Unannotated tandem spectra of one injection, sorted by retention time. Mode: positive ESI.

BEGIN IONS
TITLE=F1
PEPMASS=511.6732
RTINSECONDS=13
367.1090 5
366.1118 12
365.1062 100
347.0950 4
305.0798 3
245.0532 2
204.0857 5
186.0761 5
170.0902 4
168.0663 3
144.0660 3
138.0547 19
126.0540 2
98.0595 2
END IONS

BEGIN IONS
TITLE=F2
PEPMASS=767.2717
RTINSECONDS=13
604.1489 8
603.1446 20
484.1027 9
483.1000 51
428.1445 24
427.1312 55
427.0800 36
424.1201 10
367.0571 7
355.1031 16
354.1063 100
345.1058 18
321.0515 28
280.0915 52
279.0368 26
273.0832 15
264.0741 11
261.0300 12
222.0240 7
221.0224 20
183.0493 9
174.0449 8
END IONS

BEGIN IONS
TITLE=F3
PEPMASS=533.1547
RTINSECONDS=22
381.0735 3
363.0959 7
362.0968 100
354.0898 4
353.0912 46
344.0885 8
332.0839 7
322.0480 3
321.0491 18
281.0695 32
279.0394 15
273.0685 5
272.0647 40
263.0619 28
261.0263 10
242.0556 6
219.0160 3
200.0451 25
191.0390 37
182.0336 16
170.0330 3
161.0302 4
END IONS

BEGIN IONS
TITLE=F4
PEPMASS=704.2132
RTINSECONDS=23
366.1089 6
365.1048 100
362.0964 25
353.0926 3
325.1122 5
272.0651 2
163.0598 11
145.0490 3
END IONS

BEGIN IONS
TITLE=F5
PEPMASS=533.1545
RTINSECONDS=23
363.0977 8
363.0596 4
362.0966 100
353.0898 31
344.0847 15
332.0887 3
321.0503 17
281.0704 24
279.0412 13
272.0648 46
263.0594 28
261.0273 10
254.0499 3
251.0599 4
242.0555 3
209.0491 3
200.0436 19
191.0393 51
182.0334 20
170.0337 5
161.0310 3
97.0291 3
END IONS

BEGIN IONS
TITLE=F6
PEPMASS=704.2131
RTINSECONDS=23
366.1090 6
365.1050 100
363.0994 3
362.0964 26
353.0909 4
325.1132 5
281.0699 2
272.0645 3
163.0600 12
145.0507 3
END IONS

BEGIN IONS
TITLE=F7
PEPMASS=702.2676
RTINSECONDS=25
365.1063 12
363.0978 7
362.0964 100
354.0948 2
353.0908 15
343.1248 5
325.1127 20
321.0491 3
281.0698 5
272.0670 4
263.0586 4
191.0395 2
164.0637 4
163.0602 49
145.0496 16
127.0392 4
END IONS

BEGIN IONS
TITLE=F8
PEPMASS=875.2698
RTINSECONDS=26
534.1560 2
533.6561 5
533.1553 13
364.0898 2
363.1000 7
362.0969 100
353.0916 5
END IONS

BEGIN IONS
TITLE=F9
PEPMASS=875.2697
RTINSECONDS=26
534.1563 2
533.6549 4
533.1535 12
363.0978 9
362.0971 100
353.0920 4
END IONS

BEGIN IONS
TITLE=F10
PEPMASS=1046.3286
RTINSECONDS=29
534.1581 4
533.6572 16
533.1545 47
365.1050 19
363.0987 11
362.0965 100
360.1488 2
343.1213 5
325.1123 5
163.0587 3
END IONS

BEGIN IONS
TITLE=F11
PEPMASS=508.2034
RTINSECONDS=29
365.1041 12
261.0334 2
204.0851 2
167.0886 5
166.0866 78
163.0617 5
149.0599 6
145.0489 4
138.0545 3
131.0517 5
121.0860 8
120.0804 100
107.0506 2
END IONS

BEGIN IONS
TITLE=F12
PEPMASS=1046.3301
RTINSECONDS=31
535.1528 3
534.1586 8
533.6537 22
533.1540 49
365.1042 21
364.0975 3
363.1023 9
362.0966 100
360.1562 4
343.1273 5
325.1099 6
163.0598 5
END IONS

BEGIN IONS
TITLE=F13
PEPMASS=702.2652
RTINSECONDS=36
533.1520 3
366.1069 3
365.1043 18
363.1002 5
362.0967 100
354.0913 3
353.0898 14
344.0852 5
343.1250 6
332.0860 4
325.1101 14
321.0546 4
307.1071 2
281.0716 9
272.0713 8
263.0581 3
200.0431 2
191.0431 4
164.0608 2
163.0600 44
145.0505 14
127.0387 2
END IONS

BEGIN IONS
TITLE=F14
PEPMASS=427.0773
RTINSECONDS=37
353.0307 7
334.9709 7
297.0549 9
281.0782 6
279.0379 100
277.0045 7
272.0634 13
262.0375 14
261.0293 37
237.0290 20
219.0177 17
203.0201 12
201.0028 6
193.0161 6
191.0305 10
185.0130 11
182.0345 6
177.0023 7
170.9960 18
137.0185 7
101.0621 6
98.9737 21
END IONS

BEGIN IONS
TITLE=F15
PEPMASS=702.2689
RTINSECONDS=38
366.1163 2
365.1045 33
363.0965 10
362.0987 100
353.0911 22
344.0924 4
343.1293 4
325.1169 11
321.0532 5
314.1335 2
281.0702 11
279.0368 2
272.0642 9
263.0580 4
236.0538 3
191.0369 4
163.0605 36
145.0506 15
END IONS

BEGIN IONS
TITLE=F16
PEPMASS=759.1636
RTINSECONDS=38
604.9433 8
603.1476 46
572.1187 6
543.1194 7
485.1011 11
484.2963 6
484.1122 15
483.1019 100
437.0542 14
436.0540 15
435.0555 34
419.0368 6
417.0492 33
396.0392 7
394.0780 7
393.0662 12
381.0738 8
365.1105 12
321.0504 73
279.0369 54
261.0280 15
237.0308 8
END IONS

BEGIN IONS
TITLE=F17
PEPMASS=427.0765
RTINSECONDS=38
365.1092 12
353.1013 10
297.0530 15
280.0411 20
279.0404 100
261.0302 51
237.0285 11
231.0179 10
225.0098 9
219.0152 12
207.0136 8
203.0233 7
201.0070 21
195.0145 9
189.0082 26
185.0147 18
173.0101 8
170.9953 15
170.0309 10
152.0250 10
100.9874 8
98.9781 9
END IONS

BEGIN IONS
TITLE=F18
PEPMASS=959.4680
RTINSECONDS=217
858.8948 5
858.6473 3
858.3907 4
830.6550 2
826.3813 2
729.3490 3
385.2425 5
302.1681 2
287.1781 16
286.1759 100
212.1440 3
211.1441 21
189.1243 8
184.1548 2
183.1499 21
END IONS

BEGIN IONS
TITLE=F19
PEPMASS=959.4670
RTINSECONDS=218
875.0295 2
859.6813 2
859.4188 2
858.9097 4
858.6321 2
858.4388 2
858.3911 3
826.3846 4
809.8979 3
666.9573 2
385.2494 5
310.2080 3
287.1795 24
286.1758 100
212.1454 4
211.1432 22
190.1230 2
189.1212 5
184.1544 3
183.1494 29
171.1105 4
143.1201 4
END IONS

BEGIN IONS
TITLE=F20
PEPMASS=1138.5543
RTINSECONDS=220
1092.0129 6
1067.7787 27
1067.5120 9
1038.0221 7
811.7118 5
679.0712 5
567.3423 5
414.1815 5
386.2375 5
385.2467 13
383.2385 5
286.1764 100
268.1607 5
261.1647 9
233.1656 7
233.0717 8
219.1272 8
211.1384 13
205.0953 7
190.1247 7
189.1228 9
183.1503 13
END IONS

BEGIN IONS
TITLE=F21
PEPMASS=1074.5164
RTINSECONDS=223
979.7928 4
979.4705 5
979.1368 8
946.4879 3
940.1021 3
939.7509 3
846.3976 3
840.8455 3
796.6504 3
775.3292 6
774.6845 3
385.2464 6
315.1321 3
288.1853 3
287.1799 18
286.1761 100
212.1480 6
211.1439 17
189.1245 5
184.1535 5
183.1505 18
133.0610 3
END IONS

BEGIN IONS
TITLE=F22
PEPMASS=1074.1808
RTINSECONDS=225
979.4677 5
979.1221 8
978.7655 5
940.4075 4
916.4373 4
908.4327 4
902.0867 7
896.0367 4
869.0771 5
813.3742 7
775.0097 5
385.2390 6
315.1284 4
288.1858 6
287.1784 14
286.1767 100
233.0817 4
212.1462 6
211.1461 20
197.1298 4
189.1208 14
183.1486 23
END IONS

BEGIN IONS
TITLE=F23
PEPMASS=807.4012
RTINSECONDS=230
738.3256 8
732.7977 7
669.2482 7
639.9429 7
609.2245 7
594.9896 7
516.2488 7
446.1882 14
428.1946 7
409.1811 8
401.1783 7
385.2514 17
355.0442 8
286.1754 100
284.1623 7
211.1439 36
189.1244 12
189.0838 7
187.1039 10
184.1521 10
183.1464 19
174.0640 7
END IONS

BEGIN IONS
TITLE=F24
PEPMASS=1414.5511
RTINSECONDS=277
1414.5470 60
1361.7677 18
1361.5267 21
1361.2662 17
1143.6470 15
862.4750 14
553.3137 21
552.3152 38
453.2464 62
424.2968 17
423.2984 63
395.3084 17
354.1790 46
325.1825 16
311.2172 21
310.2141 100
226.1204 32
213.1599 52
212.1485 18
211.1445 53
185.1648 38
183.1500 87
END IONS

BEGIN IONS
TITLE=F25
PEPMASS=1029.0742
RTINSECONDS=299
698.3455 15
624.3723 19
507.2227 13
473.2491 15
470.2429 12
381.2525 16
354.1833 16
339.1998 18
323.1700 35
282.1806 17
261.1294 18
245.1301 15
233.1289 14
226.1187 100
217.1290 14
211.1447 52
183.1491 46
171.1490 14
169.1315 20
169.0944 13
136.0758 15
115.0854 19
END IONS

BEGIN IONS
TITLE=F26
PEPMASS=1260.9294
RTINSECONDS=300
1059.6091 19
834.5098 14
598.3086 24
566.3286 27
487.2863 18
473.2422 17
453.2481 19
440.2539 21
436.2523 42
410.2394 25
367.2317 30
340.1642 17
323.1715 34
309.1588 15
282.1790 19
268.1660 25
245.1253 22
226.1531 15
226.1174 100
211.1460 58
183.1485 52
169.0977 17
END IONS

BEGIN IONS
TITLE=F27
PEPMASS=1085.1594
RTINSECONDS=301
873.5568 12
624.3691 17
578.2961 12
511.2841 14
473.2397 14
470.2446 12
437.2611 16
436.2512 27
410.2355 18
367.2328 15
340.1635 20
323.1705 23
318.1427 12
309.1523 11
268.1646 14
226.1175 100
217.1351 11
211.1455 29
198.1268 16
183.1500 50
136.0755 24
86.0976 14
END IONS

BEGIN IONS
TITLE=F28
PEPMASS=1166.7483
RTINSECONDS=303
1144.6643 15
1143.6407 22
1059.6180 20
862.4756 19
697.3700 16
640.3693 17
625.3688 15
624.3774 25
598.2980 26
511.2862 28
470.2416 19
436.2525 34
354.1794 20
339.2025 22
327.1623 19
323.1710 26
226.1525 18
226.1173 100
211.1433 40
198.1224 21
183.1489 35
169.1355 15
END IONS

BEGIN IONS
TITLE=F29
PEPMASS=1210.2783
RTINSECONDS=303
1143.6483 27
624.3678 28
511.2892 21
473.2451 21
470.2422 20
453.2452 33
436.2569 65
410.2351 26
388.1656 21
367.2297 22
340.1729 20
327.1648 29
323.1706 23
309.1503 19
268.1637 22
261.1217 19
226.1192 100
212.1442 20
211.1435 30
183.1499 46
169.0988 27
110.0715 20
END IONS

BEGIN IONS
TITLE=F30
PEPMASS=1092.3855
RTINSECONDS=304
1059.6252 14
624.3666 15
453.2442 25
436.2552 31
410.2409 14
367.2320 17
354.1758 16
327.1662 18
323.1739 21
318.1422 14
268.1645 20
245.1281 18
233.1267 14
227.1188 19
226.1533 18
226.1178 100
217.1349 13
211.1443 40
198.1232 21
183.1487 49
169.1322 22
169.0978 16
END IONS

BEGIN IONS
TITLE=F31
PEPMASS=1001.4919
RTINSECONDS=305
716.3601 16
511.2895 15
453.2471 14
436.2550 26
410.2430 21
354.1763 22
340.1879 13
323.1696 24
282.1826 16
268.1652 17
227.1199 18
226.1525 13
226.1188 100
217.1324 16
211.1448 56
198.1239 15
183.1484 42
169.1331 20
169.0955 13
136.0741 16
120.0817 14
110.0719 17
END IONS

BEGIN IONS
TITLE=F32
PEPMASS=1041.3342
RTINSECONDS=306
677.3992 17
598.3016 18
533.3044 15
511.2784 13
480.3160 17
453.2401 23
436.2552 24
410.2428 17
340.1653 17
339.1995 17
323.1718 25
318.1415 16
268.1678 23
227.1255 15
226.1554 25
226.1194 100
211.1451 38
198.1221 16
183.1484 52
136.0771 14
120.0829 13
115.0881 14
END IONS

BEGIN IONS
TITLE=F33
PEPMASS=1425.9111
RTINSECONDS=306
1423.9833 17
1418.6952 21
1417.2806 33
697.3653 21
662.4085 16
624.3729 31
598.3008 27
511.2934 20
484.7809 19
453.2369 16
437.2550 16
436.2575 78
323.1671 31
309.1585 23
227.1141 22
226.1172 100
211.1431 38
198.1227 24
183.1503 31
136.0757 22
129.1048 30
110.0726 29
END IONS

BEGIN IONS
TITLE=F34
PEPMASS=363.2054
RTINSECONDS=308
363.2076 5
255.1090 10
239.1017 3
238.1027 14
237.1009 100
220.0943 3
219.0890 17
201.0799 7
183.0679 7
END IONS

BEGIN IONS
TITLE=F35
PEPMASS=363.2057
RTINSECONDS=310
319.2036 6
296.9328 6
260.1134 11
258.9589 10
255.1087 12
241.1252 5
238.1146 11
237.1637 6
237.1009 100
236.9980 7
220.0840 6
219.0864 41
219.0206 6
215.0179 6
209.0319 6
201.0778 21
193.0114 6
183.0700 13
173.0607 10
173.0052 6
159.0307 7
97.9947 8
END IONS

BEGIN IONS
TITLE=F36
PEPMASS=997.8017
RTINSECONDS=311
625.3743 14
624.3738 26
598.3062 18
507.2333 18
453.2469 20
436.2524 35
399.2238 31
381.2117 22
354.1768 33
327.1653 25
323.1729 34
309.1598 14
286.1393 31
268.1286 27
245.1300 22
226.1581 17
226.1196 100
211.1435 49
197.1289 20
183.1510 35
169.1324 17
101.0728 18
END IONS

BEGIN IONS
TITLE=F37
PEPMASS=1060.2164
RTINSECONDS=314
946.5449 16
762.4313 20
507.2208 16
485.2649 17
473.2310 16
470.2327 17
453.2387 30
437.2654 25
436.2538 37
339.2016 26
327.1675 16
323.1710 27
282.1799 17
227.1180 30
226.1504 16
226.1187 100
211.1439 66
199.1102 16
198.1237 36
197.1314 24
183.1496 62
169.1328 21
END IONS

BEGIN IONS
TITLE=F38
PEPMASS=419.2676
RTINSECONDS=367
419.2657 3
283.1429 9
266.1358 9
265.1325 100
248.1268 5
247.1213 56
229.1107 16
211.1006 9
END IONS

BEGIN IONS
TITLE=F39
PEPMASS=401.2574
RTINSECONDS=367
283.1431 12
266.1334 10
265.1318 100
249.1556 9
248.1269 4
247.1228 52
231.1440 2
229.1102 24
211.1013 11
END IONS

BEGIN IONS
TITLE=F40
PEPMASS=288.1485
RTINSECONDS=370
283.1391 5
266.1345 8
265.1318 100
248.1242 8
247.1230 45
243.0667 4
236.1021 3
233.1113 5
229.1088 16
217.2090 3
215.0967 4
213.0754 4
211.0993 21
207.0476 3
207.0163 4
182.9900 4
173.1025 3
161.0092 4
127.0399 5
124.9627 4
123.9728 4
84.9597 3
END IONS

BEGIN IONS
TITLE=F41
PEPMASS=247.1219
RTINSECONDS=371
247.1226 100
245.1220 14
231.1474 12
229.1136 47
217.0710 15
216.1014 17
211.0973 34
189.0563 15
170.9896 15
159.0773 14
151.1439 14
145.0478 15
124.0875 12
99.9796 14
98.9802 15
END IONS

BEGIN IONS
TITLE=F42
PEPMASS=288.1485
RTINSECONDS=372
283.1420 18
281.1050 4
266.1395 20
265.1299 100
265.0294 5
260.2009 6
248.1223 5
247.1196 54
244.0688 7
237.1330 5
235.1076 4
229.1106 16
217.0729 5
211.1014 9
206.8872 4
189.1040 4
189.0407 5
188.9389 4
162.0276 5
148.9562 4
136.0465 5
125.9995 5
END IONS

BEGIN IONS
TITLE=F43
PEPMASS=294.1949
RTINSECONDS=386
277.1654 4
276.1586 9
275.1533 100
257.2134 10
257.1412 31
243.1272 6
239.1307 22
223.0549 18
190.0340 5
186.0331 3
185.0348 8
167.0238 33
159.0733 4
149.0114 17
131.0012 13
126.9824 4
112.9914 5
112.0268 3
98.9749 3
95.0846 5
93.0704 5
81.0832 3
END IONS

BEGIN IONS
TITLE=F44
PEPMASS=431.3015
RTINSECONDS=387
350.1940 14
349.1898 57
332.1846 15
331.1802 68
297.2105 7
294.6979 9
294.1941 28
293.1651 37
276.1539 7
275.1512 87
257.2131 17
257.1416 27
239.1313 21
223.0492 100
203.1108 53
185.0336 10
183.1758 10
167.0228 72
149.0126 30
131.0007 32
121.0379 7
112.0291 27
END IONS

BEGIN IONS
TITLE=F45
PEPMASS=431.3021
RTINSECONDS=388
350.1920 21
349.1902 79
332.1812 11
331.1786 57
311.1706 12
294.1964 40
293.1629 37
275.1521 94
257.2072 11
257.1422 35
239.1306 38
223.0509 100
212.1163 8
203.1110 33
191.0195 6
185.0372 9
167.0226 82
149.0117 42
131.0019 40
123.1155 8
112.0267 46
109.1015 9
END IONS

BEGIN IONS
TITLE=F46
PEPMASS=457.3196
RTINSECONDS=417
311.1751 6
294.1658 6
293.1631 42
277.1858 6
277.1575 3
276.1569 12
275.1527 100
258.1467 2
257.1422 24
240.1342 2
239.1322 16
END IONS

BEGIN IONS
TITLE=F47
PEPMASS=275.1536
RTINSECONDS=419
275.1533 100
269.1301 1
259.1104 2
258.1447 4
257.1410 18
256.1914 1
241.1687 1
240.1329 4
239.1306 25
233.0708 2
217.1182 1
202.1321 1
201.1892 2
188.9979 2
185.0146 2
180.9535 2
165.0059 2
131.0038 2
129.0228 2
119.0306 2
110.0662 2
81.0695 2
END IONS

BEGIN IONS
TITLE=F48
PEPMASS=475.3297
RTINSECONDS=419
311.1729 3
294.1680 4
293.1621 52
276.1561 12
275.1525 100
269.0800 2
257.1427 24
239.1301 10
151.9805 2
END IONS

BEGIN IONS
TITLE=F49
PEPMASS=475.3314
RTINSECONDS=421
457.3200 4
439.3054 3
311.1741 4
294.1677 5
293.1618 37
279.1412 3
277.1597 4
276.1536 11
275.1530 100
258.1429 4
257.1431 19
239.1322 13
END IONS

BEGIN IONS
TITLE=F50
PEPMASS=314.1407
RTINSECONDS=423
311.1701 9
309.1396 7
293.1604 60
291.1296 16
279.1511 8
276.1556 13
275.2121 7
275.1534 100
271.0994 16
269.0826 8
257.1404 46
255.1020 11
239.1308 26
214.1216 7
214.0363 9
174.9921 12
142.9948 8
133.0976 7
121.0982 8
105.0384 7
104.9673 7
92.0596 10
END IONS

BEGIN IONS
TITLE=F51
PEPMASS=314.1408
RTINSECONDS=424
311.1728 6
309.1362 6
294.1749 10
293.1632 49
291.1220 7
290.1265 6
276.1623 21
275.1533 100
271.0990 7
269.0799 7
267.0670 8
258.1401 10
257.1415 42
253.0860 9
239.1330 16
227.0761 6
191.0215 5
189.0075 6
187.1019 6
132.0930 5
126.9880 7
105.0358 8
END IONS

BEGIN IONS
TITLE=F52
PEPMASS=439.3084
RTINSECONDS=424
437.2679 5
437.1997 5
353.1992 4
347.2309 4
338.2615 5
317.8152 5
295.1640 7
294.1657 5
293.1634 63
293.0677 4
276.1562 17
275.1539 100
274.0781 4
269.0338 6
257.1434 22
249.8147 4
247.0758 4
239.1307 26
229.0783 6
219.1730 5
217.1194 7
191.0216 5
END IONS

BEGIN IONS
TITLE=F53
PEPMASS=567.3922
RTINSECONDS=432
567.3928 19
359.2068 7
341.2029 3
325.2290 3
322.7221 3
322.1942 3
321.1949 21
304.1892 17
303.1824 100
302.1752 7
301.1707 34
286.1761 5
285.1721 32
284.1629 5
283.1576 22
268.1623 2
267.1645 20
265.1490 2
217.0787 2
167.0217 3
END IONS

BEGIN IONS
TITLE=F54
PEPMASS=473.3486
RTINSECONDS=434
378.2221 7
377.2207 50
360.2114 13
359.2099 74
323.2245 6
322.7284 17
322.2256 38
321.1960 15
303.1842 100
286.2408 5
285.2430 10
285.1747 30
267.1609 22
226.1342 24
223.0499 74
217.1274 37
211.2054 6
167.0218 27
149.0116 15
131.0018 20
112.0281 21
95.0848 6
END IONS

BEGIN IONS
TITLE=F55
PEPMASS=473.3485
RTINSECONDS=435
473.3458 29
378.2227 8
377.2232 26
359.2118 52
357.2231 7
323.2256 6
322.7232 24
322.2260 31
321.1933 17
305.1838 9
303.1852 100
285.1730 27
267.1649 16
247.2254 7
226.1464 6
223.0471 55
217.1264 46
167.0212 20
149.0114 24
130.9999 22
112.9925 6
109.1028 13
END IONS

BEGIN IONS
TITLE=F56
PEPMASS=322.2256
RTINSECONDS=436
304.1894 30
303.1831 100
301.1720 26
297.1216 10
285.2412 24
285.1730 34
283.1561 14
268.1663 8
267.1651 33
251.0364 7
229.2195 6
229.1366 7
229.0688 11
223.0503 12
211.2072 14
185.9616 9
185.0324 10
167.0221 18
156.9807 7
149.0116 29
148.0022 7
98.9717 7
END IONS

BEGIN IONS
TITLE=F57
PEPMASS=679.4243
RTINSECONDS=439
569.4065 23
377.2531 6
377.2195 15
377.1818 7
375.2509 13
360.2116 9
359.2102 43
352.2447 7
351.2490 16
351.2133 5
341.1948 35
339.2067 6
337.2070 7
329.2015 7
321.1967 18
304.1840 16
303.1848 100
285.1744 37
267.1581 11
223.0469 6
184.0752 10
167.0205 6
END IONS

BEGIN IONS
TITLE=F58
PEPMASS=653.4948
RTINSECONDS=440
622.0161 4
541.3701 4
519.1458 4
414.8978 3
388.1919 5
353.2479 4
352.2599 18
351.2493 87
336.1909 5
335.2334 5
333.1807 7
329.1936 3
326.2393 13
325.2369 100
321.1846 5
315.1628 6
311.1850 4
283.0655 3
239.0470 3
206.1260 4
194.1179 8
133.0604 5
END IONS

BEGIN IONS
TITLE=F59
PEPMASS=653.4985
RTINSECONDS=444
552.3388 9
527.1142 8
499.0182 7
438.1522 7
423.1406 7
413.2031 7
409.0959 7
354.7077 7
352.3697 11
352.2532 37
351.2503 100
329.1977 8
326.2366 15
325.2370 38
322.2463 7
321.2472 14
313.2032 9
311.1918 12
224.0849 7
188.9186 7
135.0031 8
109.0985 7
END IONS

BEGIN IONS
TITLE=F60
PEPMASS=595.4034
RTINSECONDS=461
337.1903 4
336.1929 23
335.1901 100
319.1840 3
318.1827 14
317.1794 80
301.2032 4
END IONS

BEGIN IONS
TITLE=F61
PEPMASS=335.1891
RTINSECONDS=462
335.1893 77
333.1513 12
329.1305 7
319.1971 8
318.1789 14
317.1786 100
281.0985 11
205.0129 8
189.0067 9
187.0050 10
185.0052 9
179.0399 9
176.9906 9
174.9881 23
170.9941 8
167.0006 16
165.0055 19
161.0098 8
157.0155 13
146.9983 10
140.9887 8
129.9876 8
END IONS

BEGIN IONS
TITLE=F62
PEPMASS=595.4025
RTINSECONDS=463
353.2115 2
339.1750 5
337.1884 4
336.1926 28
335.1905 100
321.2080 2
319.2093 3
318.1837 14
317.1788 67
313.2768 3
301.2010 4
END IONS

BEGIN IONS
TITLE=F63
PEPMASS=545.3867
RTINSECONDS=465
543.5075 3
542.5046 2
368.6833 2
353.2016 4
337.1973 3
336.1934 21
335.1902 100
322.2755 3
319.1899 3
318.1794 11
317.1790 54
304.1678 2
200.0564 4
191.0405 3
166.9996 2
152.0199 3
150.9877 3
139.0294 3
135.1152 2
END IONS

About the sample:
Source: Homo sapiens
Mass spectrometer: maXis
Study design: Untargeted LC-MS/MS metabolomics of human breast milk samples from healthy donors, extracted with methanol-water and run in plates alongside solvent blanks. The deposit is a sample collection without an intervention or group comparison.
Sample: material: breast milk; method: positive ESI, C18 RP-UPLC, maXis Impact, 5 uL injection; clinical group: healthy; extract: methanol-water (4:1)
